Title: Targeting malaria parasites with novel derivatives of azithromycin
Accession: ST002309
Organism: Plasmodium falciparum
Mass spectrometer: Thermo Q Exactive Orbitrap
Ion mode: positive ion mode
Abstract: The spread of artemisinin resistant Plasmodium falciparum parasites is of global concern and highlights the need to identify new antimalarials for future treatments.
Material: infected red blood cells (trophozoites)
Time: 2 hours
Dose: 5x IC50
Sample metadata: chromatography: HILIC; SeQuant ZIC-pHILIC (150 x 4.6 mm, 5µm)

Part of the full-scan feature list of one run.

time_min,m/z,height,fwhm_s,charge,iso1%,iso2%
9.20,171.113,3.5e5,293,-,-,-
9.25,255.145,2.4e5,46,-,-,-
9.28,842.802,1.8e5,100,-,-,-
9.31,548.866,2.2e5,172,-,-,-
9.38,884.794,2.3e5,126,-,-,-
9.38,632.848,2.3e5,168,-,-,-
9.39,343.197,3.3e5,21,-,-,-
9.51,225.098,1.8e5,16,-,-,-
9.52,246.145,1.9e5,23,-,-,-
9.59,349.264,2.4e5,54,2,52,-
9.71,417.198,1.3e6,16,1,21,3
9.73,166.086,1.2e6,17,1,16,-
9.76,189.073,1.9e5,13,-,-,-
9.82,138.049,2.7e5,11,-,-,-
9.82,240.632,2.0e5,15,2,20,-
9.87,137.046,4.3e6,12,-,-,-
9.87,159.028,1.3e6,12,-,-,-
9.87,464.883,1.9e5,170,-,-,-
9.90,329.182,2.4e5,16,-,-,-
9.92,358.918,2.0e5,103,-,-,-
10.01,380.900,3.5e5,220,-,-,-
10.03,402.882,2.1e5,147,-,-,-
10.08,362.241,2.3e5,48,-,-,-
10.16,380.874,2.0e5,140,-,-,-
10.16,212.936,1.9e5,160,-,-,-
10.17,340.881,3.8e5,224,-,-,-
10.19,274.910,5.8e5,138,-,-,-
10.19,130.050,2.1e5,16,-,-,-
10.24,232.634,2.3e5,17,2,25,-
10.25,440.250,8.6e5,22,-,-,-
10.30,204.123,2.2e5,12,-,-,-
10.31,132.102,1.5e6,15,1,6,-
10.31,441.253,2.0e5,20,-,-,-
10.36,684.682,1.8e5,6,-,-,-
10.41,239.159,2.7e5,8,-,-,-
10.42,370.200,2.9e5,14,-,-,-
10.42,535.017,2.5e5,11,-,-,-
10.42,702.981,1.9e5,17,-,-,-
10.44,239.145,9.3e5,4,-,-,-
10.44,411.016,2.9e5,19,-,-,-
10.44,473.016,2.5e5,18,-,-,-
10.44,451.196,2.2e5,11,-,-,-
10.44,285.066,2.0e5,12,-,-,-
10.44,88.076,1.9e5,13,-,-,-
10.44,684.379,1.9e5,8,-,-,-
10.45,302.114,2.3e5,20,-,-,-
10.45,622.257,2.0e5,12,-,-,-
10.45,261.144,2.0e5,13,-,-,-
10.47,323.062,1.5e6,17,1,12,-
10.47,239.080,1.4e6,15,-,-,-
10.47,521.169,8.0e5,13,-,-,-
10.47,472.176,4.3e5,17,-,-,-
10.47,543.152,3.4e5,10,-,-,-
10.47,239.013,3.1e5,15,-,-,-
10.47,261.059,2.3e5,17,-,-,-
10.47,510.178,2.1e5,7,-,-,-
10.47,305.052,2.0e5,12,-,-,-
10.47,618.738,2.0e5,5,-,-,-
10.47,499.689,1.7e5,6,-,-,-
10.48,499.187,9.5e6,11,1,22,11
10.48,737.285,1.6e6,9,1,33,20
10.48,389.034,6.5e5,19,-,-,-
10.50,239.105,1.9e8,15,1,8,4
10.50,261.088,4.0e7,15,1,9,5
10.50,477.205,1.4e7,10,1,23,11
10.50,284.164,1.3e6,13,1,12,-
10.50,450.194,9.8e5,14,-,-,-
10.50,99.092,5.5e5,12,-,-,-
10.50,759.265,2.4e5,11,-,-,-
10.50,279.098,2.1e5,9,-,-,-
10.50,152.037,1.8e5,6,-,-,-
10.51,283.070,3.8e6,17,1,10,-
10.51,234.077,2.5e6,54,1,10,-
10.51,702.495,3.4e5,39,-,-,-
10.51,451.035,3.1e5,18,-,-,-
10.51,618.234,3.1e5,9,-,-,-
10.51,522.171,2.2e5,8,-,-,-
10.55,239.058,6.5e5,9,-,-,-
10.55,684.482,2.0e5,8,-,-,-
10.56,622.440,3.3e5,7,-,-,-
10.56,681.517,2.3e5,207,-,-,-
10.56,684.782,1.9e5,5,-,-,-
10.56,618.998,1.8e5,6,-,-,-
10.56,234.134,1.7e5,366,-,-,-
10.61,760.422,2.1e5,6,-,-,-
10.64,380.874,2.0e5,164,-,-,-
10.67,318.900,4.4e5,92,-,-,-
10.72,402.883,2.1e5,166,-,-,-
10.75,526.884,3.2e5,348,-,-,-
10.78,128.954,4.2e6,194,1,1,-
10.78,168.946,1.3e6,192,-,-,-
10.78,118.086,7.6e5,13,1,6,-
10.80,132.102,9.8e5,14,1,8,-
10.83,362.241,2.6e5,65,1,8,-
10.88,234.918,1.1e6,201,1,3,-
10.91,296.918,4.9e5,199,-,-,-
10.91,252.928,2.3e5,176,-,-,-
10.91,384.188,1.9e5,18,1,21,-
11.10,548.866,2.3e5,158,-,-,-
11.12,446.845,3.0e5,149,-,-,-
11.18,150.058,1.9e6,13,1,7,5
11.18,133.032,2.3e5,13,-,-,-
11.20,127.073,5.0e6,15,1,4,-
11.23,144.138,2.7e5,578,-,-,-
11.29,705.838,1.7e5,121,-,-,-
11.36,187.108,8.7e6,20,1,9,-
11.37,194.118,2.4e5,182,-,-,-
11.37,610.865,1.7e5,161,-,-,-
11.37,831.812,1.7e5,42,-,-,-
11.51,217.118,1.8e6,23,1,12,1
11.51,716.830,2.8e5,150,-,-,-
11.64,758.820,2.0e5,100,-,-,-
11.74,884.794,2.5e5,127,1,19,-
11.74,789.820,1.9e5,78,1,21,-
11.82,842.802,2.0e5,80,-,-,-
11.82,968.776,1.9e5,120,-,-,-
11.87,130.086,5.4e5,13,1,7,-
11.87,227.114,3.5e5,16,1,8,-
11.88,265.138,2.8e5,20,-,-,-
11.95,213.099,2.1e6,75,1,10,-
12.01,174.039,2.4e5,16,-,-,-
12.03,152.057,2.9e5,16,-,-,-
12.08,118.086,1.0e6,15,-,-,-
12.24,253.129,1.8e5,14,-,-,-
12.34,116.071,4.6e6,14,1,6,-
12.34,800.812,2.9e5,130,-,-,-
12.35,663.848,1.7e5,118,-,-,-
12.38,674.838,1.8e5,107,-,-,-
12.42,632.848,2.5e5,155,-,-,-
12.51,223.097,1.8e5,644,-,-,-
12.51,279.159,1.7e5,575,1,21,-
12.53,344.091,1.9e5,14,1,19,-
12.61,244.129,6.2e5,15,1,12,4
12.61,255.101,2.4e5,16,1,14,-
12.63,173.092,3.9e5,16,1,9,-
12.74,270.120,1.7e5,21,-,-,-
12.80,275.135,3.0e5,17,1,11,-
12.80,204.063,2.2e5,17,-,-,-
12.82,182.081,9.7e5,16,1,12,-
12.92,385.129,7.2e5,16,-,-,-
12.98,203.103,4.9e5,15,1,10,-
13.11,327.130,4.4e5,14,1,16,-
13.21,274.188,1.9e5,18,1,13,-
13.29,242.115,2.1e5,14,-,-,-
13.37,230.114,2.1e6,16,1,9,-
13.52,246.181,5.2e5,27,1,12,-
13.54,348.070,1.6e6,15,1,12,2
13.54,792.062,2.1e5,10,1,36,-
13.57,212.095,2.0e7,120,-,-,-
13.57,214.091,1.0e6,69,-,-,-
13.57,261.119,3.0e5,14,-,-,-
13.57,343.553,2.4e5,4,-,-,-
13.57,360.224,2.4e5,11,1,9,-
13.60,708.581,1.9e5,13,-,-,-
13.62,664.116,5.5e6,13,1,28,6
13.62,686.098,1.2e6,14,1,28,7
13.62,675.106,2.2e5,9,2,51,-
13.63,708.080,7.6e5,14,-,-,-
13.63,697.089,3.3e5,11,2,46,-
13.63,166.050,2.8e5,639,-,-,-
13.63,686.599,2.2e5,11,-,-,-
13.65,332.562,8.3e6,11,2,26,-
13.65,542.069,1.4e6,11,1,17,4
13.65,123.055,3.6e5,13,1,7,-
13.65,524.058,2.5e5,11,1,18,-
13.65,766.037,2.3e5,11,1,45,-
13.65,428.035,2.1e5,11,-,-,-
13.65,737.060,1.7e5,9,2,47,-
13.67,149.023,9.6e5,100,-,-,-
13.67,167.034,2.4e5,48,-,-,-
13.68,205.068,7.8e5,14,-,-,-
13.75,183.086,7.5e5,13,1,8,-
13.75,200.113,2.3e5,13,-,-,-
13.75,220.093,2.0e5,14,-,-,-
13.79,233.113,2.9e5,16,1,11,5
13.83,247.104,1.7e5,15,-,-,-
13.89,258.110,1.4e6,15,1,10,2
13.89,344.066,3.2e5,13,1,13,-
13.91,473.120,2.6e5,13,1,19,-
13.91,237.063,1.7e5,12,-,-,-
13.94,362.076,1.7e5,11,-,-,-
13.99,713.066,6.0e5,19,1,13,77
13.99,711.069,4.9e5,19,-,-,-
13.99,717.061,2.6e5,20,-,-,-
14.04,709.072,2.5e5,19,1,17,-
14.13,132.066,1.6e6,13,-,-,-
14.17,251.070,3.6e5,12,-,-,-
14.20,198.097,1.4e6,10,1,6,-
14.20,180.087,2.6e5,10,-,-,-
14.20,296.172,1.8e5,15,-,-,-
14.21,308.091,1.9e7,11,1,12,4
14.23,148.590,1.8e5,13,-,-,-
14.26,132.077,2.5e6,13,1,4,-
14.26,352.055,3.5e5,13,1,11,-
14.28,330.073,1.1e6,13,1,11,4
14.29,120.066,1.4e6,15,1,5,-
14.29,374.037,3.4e5,13,1,17,-
14.33,142.048,2.8e5,13,-,-,-
14.37,184.073,1.2e7,15,1,5,-
14.39,90.055,1.8e5,4,-,-,-
